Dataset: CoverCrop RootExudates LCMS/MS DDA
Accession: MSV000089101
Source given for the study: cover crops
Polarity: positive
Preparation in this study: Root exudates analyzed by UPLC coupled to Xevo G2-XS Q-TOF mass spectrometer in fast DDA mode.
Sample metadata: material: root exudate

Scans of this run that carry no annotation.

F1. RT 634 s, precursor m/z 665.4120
89.0566:45 122.0927:45 172.1138:139 177.1431:55 233.1750:50 239.0900:86 253.1700:73 279.0465:70 287.1030:81 295.1246:45 302.0797:63 304.1226:70 438.2386:48 468.1132:48 481.3929:48 495.2545:78 519.3354:50 522.9224:50 567.0532:45 592.2809:48 593.4078:50 593.4442:50 602.9761:45 606.3268:45 608.8600:65 622.1555:48 625.1208:68 625.3459:45 629.3822:68 647.5619:70 665.4136:999

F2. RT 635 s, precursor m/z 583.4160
85.0972:391 89.0632:565 117.0948:804 133.0865:847 177.1273:608 178.1167:391 203.0573:434 215.1183:434 233.2050:434 247.1123:999 265.1550:434 303.2646:434 306.1641:391 317.7418:391 334.2361:434 347.2099:630 365.1458:456 390.0591:434 430.1291:434 437.2982:652 473.9698:413 542.2005:478 543.1525:521 543.3484:565 549.3408:413 553.3539:586

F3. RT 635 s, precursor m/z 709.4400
167.9252:211 272.1986:244 300.1722:200 329.2502:244 349.2668:233 366.2162:999 370.2396:222 371.2145:222 393.0240:366 430.2084:222 455.3375:233 485.2936:222 555.2794:222 569.2737:200 569.3324:200 572.0386:289 572.3241:200 577.3084:222 590.0888:233 616.4217:411 617.1154:200 617.4133:211 622.9736:222 628.9633:200 659.3030:266 663.3798:200 669.2117:533 675.8939:233 691.4594:278 704.9254:422

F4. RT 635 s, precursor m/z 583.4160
69.0433:218 89.0563:349 89.0606:678 117.0941:168 133.0845:193 134.0900:168 213.2247:168 215.1057:159 283.1865:209 285.6876:209 299.1555:184 301.0827:176 319.9494:218 359.2540:184 363.1450:168 368.8341:151 414.9911:201 438.2885:151 446.2845:159 448.8015:385 460.1980:328 460.2104:999 497.1501:369 523.2245:218 532.0416:151 543.1389:176 564.6644:201 565.4500:159 566.4092:201 583.4214:159

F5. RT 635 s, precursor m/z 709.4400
89.0656:428 222.1407:392 241.1870:357 359.2145:375 370.2708:357 382.0747:321 408.1419:535 449.7679:321 453.7733:446 464.0464:375 504.4160:999 521.5666:410 557.5811:375 566.6597:392 578.6874:392 579.3743:321 581.9036:410 587.8229:803 592.9785:410 609.3646:500 623.2524:535 651.4391:392 653.3782:428 666.9203:375 694.7383:321 696.3533:321

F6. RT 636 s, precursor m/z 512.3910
71.0880:317 107.9620:412 117.0945:650 133.0807:634 140.0699:333 158.1656:444 176.1938:317 177.1070:634 177.1195:412 185.1545:523 221.1302:317 221.9652:301 239.1419:301 257.2597:317 283.1722:333 311.2977:999 312.3062:507 313.2993:444 326.1501:476 341.0696:396 342.1809:412 352.2096:333 374.8187:317 378.7983:523 394.2716:603 401.2450:951 409.3104:333 415.1897:301 419.2347:476 421.2744:571 431.4987:381 453.2836:317 472.3454:460 477.2375:507 483.3342:349 495.3468:365

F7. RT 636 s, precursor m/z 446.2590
81.0721:453 108.0588:453 142.9494:377 158.1257:396 197.0820:377 214.1294:490 222.0662:622 224.0678:735 247.1054:339 273.2567:358 275.0844:453 275.8693:339 303.1849:415 316.1903:604 341.3203:377 389.2690:377 405.1161:999 405.2160:377 405.2321:377 406.2241:547 406.2570:453 430.2189:339 446.2544:358

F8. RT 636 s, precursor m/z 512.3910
89.0590:729 133.0891:999 144.9308:666 199.9189:285 200.0822:825 230.1522:317 232.1084:349 246.0666:365 253.1346:460 256.9761:333 281.2350:412 283.1720:317 311.2863:587 311.3056:682 313.2983:285 316.7802:381 325.2499:587 327.1913:396 333.1194:365 342.9774:285 358.2424:381 370.2632:460 381.2184:460 388.8254:507 396.8643:333 405.2298:396 427.2282:412 440.2719:317 447.7654:539 452.3909:301 471.3501:301 471.3722:428 474.3694:523 482.4110:285 490.2994:507 512.3975:365

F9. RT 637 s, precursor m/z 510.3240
311.2963:999 312.3014:112

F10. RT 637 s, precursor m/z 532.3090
102.0867:34 102.0937:145 311.2971:999 312.2992:77 408.3481:68

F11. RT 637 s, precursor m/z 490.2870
133.0923:261 181.0694:225 205.9445:180 224.1001:207 231.1342:405 269.1581:999 278.8161:180 281.1081:171 282.1313:171 304.6969:171 317.1336:180 385.2232:243 387.1304:162 403.1818:288 409.1177:216 431.2955:216 443.2940:180 446.3751:171 447.2878:171 449.2398:234 450.2137:297 450.2597:162 451.0605:189 469.1504:180 473.3625:351

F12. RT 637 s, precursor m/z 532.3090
102.0913:211 142.0856:36 311.2953:999 312.3007:149 408.3504:82 409.3536:52

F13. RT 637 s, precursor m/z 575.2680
151.0872:931 164.9259:644 165.0412:406 177.0657:474 184.1364:406 210.1529:406 227.1289:440 272.0877:356 339.1574:999 359.1937:322 377.3100:339 389.2433:339 389.9667:322 390.2405:389 447.3302:339 450.8278:542 455.3342:373 456.2875:406 468.7101:525 500.1558:423 513.3334:423 532.8387:339 534.1785:356 535.3280:373 536.2279:339 565.2656:491

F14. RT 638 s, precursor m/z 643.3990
113.1070:459 265.1199:379 282.9474:420 296.9959:479 309.1841:440 326.9889:360 354.2984:659 365.2351:479 367.1934:360 392.2141:440 393.6550:479 409.1586:379 420.9628:459 422.2329:360 441.0083:360 478.3147:400 486.3057:520 489.2378:479 504.1916:459 519.0588:360 519.4248:400 532.3283:440 534.5931:360 544.3124:400 575.2808:379 599.0822:379 603.1029:939 613.3276:999

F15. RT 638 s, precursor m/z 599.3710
59.0557:248 102.0847:124 115.0745:145 117.0986:283 133.0858:207 133.0954:213 176.0249:131 193.0012:145 201.1461:179 203.1273:131 221.1469:152 222.1969:131 233.1838:158 279.2040:145 304.1007:179 306.2721:138 309.1989:200 343.1442:124 371.1679:145 372.7412:200 384.4500:158 426.7567:165 429.1566:138 452.2482:165 457.0460:131 462.0923:193 474.8719:172 480.8245:124 506.9349:179 532.3338:999 532.3586:639 559.2388:345 576.8354:152 591.8339:138

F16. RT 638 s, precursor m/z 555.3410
89.0605:181 100.1163:439 124.1056:215 133.0872:999 138.0974:370 149.1327:198 158.9634:207 161.1363:181 225.0774:215 247.1564:172 249.2212:224 279.1641:155 280.7987:172 292.2649:207 295.1797:181 312.3116:293 323.6902:189 343.1396:207 368.3554:172 380.6776:181 383.1962:241 385.1783:336 385.2480:207 385.4374:181 386.2045:284 474.4474:568 483.7852:189 499.1657:224 501.2372:164 510.3248:215 514.2789:280 514.2936:164 515.2705:241 538.2338:241 546.4001:164

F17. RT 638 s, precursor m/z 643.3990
120.0029:523 133.0882:666 145.0693:571 165.0918:928 179.0649:737 289.1634:428 291.2178:666 301.2753:951 306.2489:452 384.0710:475 387.2646:475 415.2662:428 420.2566:904 442.3269:428 504.2007:500 520.2879:571 520.3483:785 522.2715:523 524.3062:999 540.1189:594 546.1407:428 550.2713:452 556.3190:951 576.3480:428 616.3650:500

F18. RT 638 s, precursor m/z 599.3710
89.0666:270 90.0622:365 102.0916:392 131.0683:270 133.0871:553 189.0600:985 235.1437:311 246.0527:311 255.2026:392 256.8242:311 272.8779:270 297.8949:311 301.0931:351 303.2559:459 311.2925:999 321.2439:284 322.1974:270 327.2041:297 333.2120:500 340.0303:270 359.0379:270 394.2248:311 408.0864:459 427.1627:270 443.7458:432 449.2314:284 478.1887:338 494.8307:297 519.6939:513 551.8932:635 553.7943:581 560.1097:338 567.6819:446 577.8422:324 582.3187:486

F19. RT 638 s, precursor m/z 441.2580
83.0857:328 148.0410:360 157.1295:426 163.0021:295 165.1389:393 167.0777:704 187.0121:295 189.1167:360 203.0417:295 215.1000:753 243.1163:377 274.1605:311 281.1920:393 286.1222:491 305.1533:541 307.0865:328 307.1967:475 314.1062:508 315.1546:393 317.2229:311 345.1198:328 360.1121:442 380.2187:999 400.3101:426 401.1896:475 401.2526:393 414.9612:459 426.3287:328

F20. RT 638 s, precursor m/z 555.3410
60.0596:624 89.0595:660 103.0683:321 133.0640:517 133.0845:339 133.0912:606 173.1576:464 193.1419:357 233.9180:606 248.1064:392 250.0523:928 271.1351:428 312.2911:374 317.1449:357 349.0297:410 363.9871:339 385.1844:321 397.0767:999 397.2625:321 413.1912:374 438.7840:374 450.2760:446 474.2151:410 475.3054:357 502.7677:713 514.2904:321 515.1369:410 520.6510:660 535.8064:339 538.3455:428

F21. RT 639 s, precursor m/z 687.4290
89.0624:375 175.1348:321 226.1717:428 229.0893:375 231.0384:410 264.1547:339 265.1199:339 265.1832:339 316.1399:428 337.9664:321 341.1264:357 353.2150:428 358.0935:410 377.1874:321 402.2253:999 404.9194:357 414.1719:321 453.2484:357 476.3998:357 485.1681:428 489.1932:321 498.2741:500 503.7781:357 504.8922:500 516.1949:517 561.0671:446 562.2201:357 601.2770:393 613.3834:410 641.3795:464 657.0468:375 660.3672:339 670.4247:321

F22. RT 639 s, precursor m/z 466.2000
121.1000:182 124.0910:212 141.0065:262 176.0150:182 194.1142:192 206.8759:474 208.1020:232 223.9642:182 224.9457:202 228.2090:222 250.1837:202 261.1748:182 309.1546:182 323.2335:545 343.2021:192 349.8700:182 365.2007:414 365.2436:394 375.0544:424 384.0889:212 384.2321:182 384.2526:999 385.1769:535 385.2044:414 385.2430:757 385.2658:444 425.2274:272 426.1253:192 426.2250:182 443.1005:192

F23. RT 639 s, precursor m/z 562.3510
101.0614:266 107.0860:732 126.0580:240 145.1181:253 183.1115:373 184.8954:240 225.1264:266 241.0730:413 258.0957:280 270.0643:240 270.9230:320 327.1269:293 339.1154:400 347.1992:506 356.7822:266 357.2015:320 440.8221:240 456.3258:999 466.0522:280 479.1757:266 491.3836:439 533.3557:253 538.3407:320 542.3091:573 544.6667:320

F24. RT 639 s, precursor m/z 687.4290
84.0460:14 177.1097:15 294.1725:26 348.1006:26 420.9838:15 433.2062:14 484.2836:18 505.2926:22 508.9023:15 524.0342:16 550.0914:41 569.2543:14 590.4799:15 595.2840:14 613.3228:16 629.3980:18 642.0071:17 648.2866:14 661.3983:15 687.4393:999

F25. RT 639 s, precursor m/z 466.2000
112.1187:558 113.1219:792 162.0536:272 199.0154:635 200.1494:246 210.0858:441 224.9382:993 224.9496:259 283.1523:999 287.0247:259 294.1482:234 299.1805:234 314.9465:389 322.2533:246 350.3560:402 361.1637:272 363.2163:259 384.2414:272 385.1749:618 385.1879:363 385.2035:415 385.2522:311 385.8625:597 420.2245:246 425.3318:428 426.2250:234 432.1082:234

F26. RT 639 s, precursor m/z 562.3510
103.0830:232 112.9004:244 150.0542:302 187.1534:430 195.1235:430 233.1848:244 248.2013:267 284.1229:384 302.2484:279 304.1352:244 307.0862:267 322.0836:290 340.2462:290 349.2378:372 354.2074:256 358.1740:290 391.2379:244 427.2932:290 433.8472:709 437.2254:244 465.6781:267 481.1805:244 495.9725:302 504.3919:999 521.2674:232 521.5657:302 532.3082:395 553.3604:314

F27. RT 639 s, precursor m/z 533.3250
142.0845:483 154.1198:300 163.1123:400 164.0498:833 202.0285:300 209.1662:583 222.0262:316 236.1547:999 249.0363:366 294.9221:383 300.0262:450 306.0677:483 307.3755:416 322.7171:366 330.2252:483 336.1378:333 383.1901:300 394.2520:383 395.2465:433 398.2072:366 402.7444:316 410.3391:333 419.6833:383 431.1787:416 431.2538:350 439.7760:350 446.3278:316 475.1845:400 487.2101:383 488.2538:350 510.7492:333

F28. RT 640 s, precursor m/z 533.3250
109.1031:382 112.1141:382 112.1216:574 117.1052:510 122.1147:722 215.0397:404 218.0112:510 233.1721:638 269.1680:638 303.2202:404 311.2958:914 313.0594:382 318.1375:552 337.0571:531 374.1827:404 391.2691:404 408.1935:446 409.8303:425 413.2409:404 433.2978:510 433.3637:446 445.8578:467 454.3499:382 461.2911:659 470.1870:404 474.2402:382 475.3467:467 478.1066:382 489.2649:510 491.4262:999 492.1754:446

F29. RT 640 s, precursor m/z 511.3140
99.9857:213 117.0912:194 133.0851:621 138.0957:233 139.0705:242 149.0971:194 157.1025:184 181.0719:213 183.0440:233 186.1365:184 221.0599:320 263.1753:194 289.2184:388 305.7053:213 311.3011:494 312.3051:330 313.3138:272 333.6690:213 338.9445:213 341.2144:242 387.8104:320 408.2135:233 409.2848:194 419.1290:204 429.0607:213 430.7439:204 430.8282:194 435.2293:194 441.1686:194 459.3235:272 463.1491:175 471.3040:175 480.4006:213 488.2775:233 492.9648:310 500.8966:999

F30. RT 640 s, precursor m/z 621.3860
145.1095:465 178.0557:441 207.0634:488 213.2033:465 284.0724:511 336.1935:418 349.2402:511 356.2124:604 377.1265:418 393.3054:929 412.5012:441 413.2259:418 414.9274:465 415.0814:441 420.3683:418 460.2755:441 462.5390:906 464.3136:488 468.0774:441 470.7711:418 505.3958:441 520.9882:999 521.1880:441 527.2850:558 541.1751:581 564.1127:488 580.3317:859 610.8557:581

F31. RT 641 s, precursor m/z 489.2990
90.9784:449 134.0774:699 144.0406:549 147.0072:500 163.1554:500 210.1860:649 247.8377:549 252.2638:699 294.2121:500 302.0609:449 304.1541:474 328.0194:524 328.2203:500 328.3835:649 343.0849:474 361.1819:474 363.2234:999 366.1773:449 367.1438:474 404.0414:449 407.3066:524 449.1530:649 454.3207:599 472.2008:624

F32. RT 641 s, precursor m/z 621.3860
80.9428:286 117.1003:286 133.0821:333 147.0136:587 155.1014:317 161.0181:317 205.1237:301 225.1141:317 274.1118:333 290.1673:301 292.2610:286 292.3382:444 308.8654:349 347.9646:428 361.8105:286 373.1508:444 385.1816:365 401.0337:317 412.2473:301 416.9375:999 442.1247:317 478.0803:491 493.5536:444 539.3370:539 549.2534:317 555.7009:444 563.8558:523 581.1716:397 581.3969:365 584.9269:444 591.4734:380 604.2863:317 604.3673:444 605.3437:619 610.2661:301 613.7807:317

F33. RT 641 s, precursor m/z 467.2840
89.0595:260 89.0655:931 133.0919:898 137.0368:275 147.1207:220 148.0608:266 169.1971:376 174.0124:183 183.0564:174 210.0514:165 219.1532:183 239.1500:238 240.1246:220 253.0592:257 266.1530:293 282.0713:275 282.9856:238 283.0339:220 283.1269:202 287.1268:248 296.2361:220 321.2021:193 335.1705:293 339.9124:238 341.0865:174 344.2343:248 350.2198:257 355.2092:257 370.0572:275 377.2599:174 385.1817:999 422.0926:431 426.2263:409 426.2426:425 427.2193:174 460.3726:183

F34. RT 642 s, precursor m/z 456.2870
81.0336:485 99.0880:573 117.0981:999 134.0733:852 163.1379:264 175.1291:500 213.1683:749 243.1747:309 254.1543:309 256.2702:309 275.1199:279 275.1324:676 282.2303:514 297.1783:264 322.9807:338 353.1944:264 365.1627:294 374.2497:397 385.2907:294 386.2690:264 396.3725:279 397.1530:323 397.2880:309 397.4521:676 401.2195:264 415.1549:264 416.2639:323 429.3521:338 438.1688:294 438.2276:294

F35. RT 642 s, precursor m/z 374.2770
90.9847:899 112.1082:316 157.0756:466 169.1633:466 173.0202:716 178.9609:483 188.0903:849 227.1829:333 237.0981:999 246.1563:333 257.2198:300 276.0674:316 294.9333:383 296.2419:316 303.2520:433 324.2185:350 327.1798:350 333.2238:666 334.2217:383 337.0679:350 357.2982:550

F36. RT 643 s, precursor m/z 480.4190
82.0627:147 110.0564:61 110.0630:82 111.0442:223 128.0711:999 156.0416:80 156.0556:220 157.0584:145 184.0959:83 205.0307:80 206.0820:64 210.1436:156 250.9835:73 269.9005:64 314.2224:89 318.1748:196 319.1625:122 320.1697:181 320.1816:73 323.0296:64 353.2292:119 357.1973:80 358.2202:113 369.1397:202 375.1584:67 377.9069:89 398.3530:112 398.3667:118 399.3678:168 404.1662:101 409.2273:64 439.1959:153 439.2617:132 440.2737:89 441.2983:73 464.3229:67

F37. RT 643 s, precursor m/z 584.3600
89.0612:436 126.0904:363 147.1312:345 206.1208:399 220.9543:345 227.2051:418 268.1500:381 291.9742:327 300.8132:545 306.2496:708 307.2458:708 358.0492:999 360.2206:381 364.7992:345 393.0839:490 408.1657:490 412.7171:345 417.2515:345 432.2050:436 436.2555:436 456.8226:345 472.4083:363 487.1797:327 504.6629:654 510.3687:399 525.3478:472 534.3435:345 549.2974:381 554.8676:526 562.3633:363

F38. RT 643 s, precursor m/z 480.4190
82.0624:342 82.0692:222 83.0521:185 83.0895:527 110.0537:346 110.0661:939 111.0418:962 112.1149:444 128.0714:842 129.0534:176 138.1257:250 146.0937:259 157.0572:194 210.1429:185 300.8554:213 318.1502:222 318.1767:324 319.1648:203 320.1645:231 340.1740:194 343.0698:601 362.7324:296 367.1333:337 367.1436:213 370.1172:342 380.0334:185 398.3516:583 398.3689:999 399.3692:573 400.7676:176 404.3323:203 420.2242:176 423.2521:250 437.3396:259 439.2640:426 462.2889:241

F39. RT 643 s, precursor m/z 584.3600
99.0508:779 110.0926:360 112.1113:999 117.0615:540 133.0872:380 133.0933:698 139.9141:360 175.1275:380 209.1076:420 220.9938:400 237.0279:440 243.9330:540 302.0300:360 303.2335:799 311.2962:420 314.1534:360 334.9163:500 394.1961:420 411.2020:480 411.6598:480 419.3082:559 429.2434:380 461.2318:400 470.0179:420 479.2646:500 483.1717:460 485.2103:500 494.5079:679 515.1949:580 536.3414:400 538.1458:480 539.3868:679 543.1423:400 544.9782:400 566.3547:400 576.1253:440

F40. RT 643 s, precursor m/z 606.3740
115.0711:384 139.1158:365 141.0960:557 244.9743:346 248.0624:346 265.1189:461 266.0435:365 277.1609:403 286.9401:480 301.0352:346 333.2126:365 336.2670:365 369.2814:768 397.1108:480 401.1617:384 439.3434:596 477.9960:500 496.2712:384 523.9774:788 525.2985:346 563.3644:365 566.2968:999 575.3406:519 575.8065:961 583.8106:807
